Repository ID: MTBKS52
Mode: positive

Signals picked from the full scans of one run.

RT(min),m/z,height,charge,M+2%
17.61,326.879,3.1e1,-,-
17.61,304.974,2.8e1,-,-
17.61,543.462,2.1e1,-,-
17.61,186.151,3.5e1,-,-
17.61,631.587,2.8e1,-,-
17.61,457.300,1.8e1,-,-
17.61,484.486,1.7e1,-,-
17.62,702.669,4.1e1,-,-
17.62,567.552,3.9e1,-,-
17.62,614.559,3.8e1,-,-
17.62,626.642,2.9e1,-,-
17.62,970.697,1.9e1,-,-
17.63,413.269,3.9e1,-,-
17.63,539.523,2.5e1,-,-
17.63,523.493,2.1e1,-,-
17.63,705.836,2.0e1,-,-
17.63,748.747,1.6e1,-,-
17.63,442.303,1.5e1,-,-
17.64,401.934,5.4e1,-,-
17.64,1007.764,2.2e1,-,-
17.64,1038.695,1.5e1,-,-
17.64,388.866,1.3e1,-,-
17.65,870.772,5.7e1,-,-
17.65,669.615,2.7e1,-,-
17.65,645.596,2.5e1,-,-
17.65,555.567,2.5e1,-,-
17.65,431.905,1.4e1,-,-
17.66,626.554,3.9e1,-,-
17.66,1210.717,3.5e1,-,-
17.66,1310.647,1.6e1,-,-
17.67,822.521,5.8e1,-,-
17.67,273.166,4.6e1,-,-
17.67,1246.746,4.4e1,-,-
17.67,617.576,3.8e1,-,-
17.67,1314.735,3.7e1,-,-
17.67,611.622,3.0e1,-,-
17.67,1113.760,2.7e1,-,-
17.67,681.708,2.0e1,-,-
17.67,977.775,2.0e1,-,-
17.67,1589.644,1.5e1,-,-
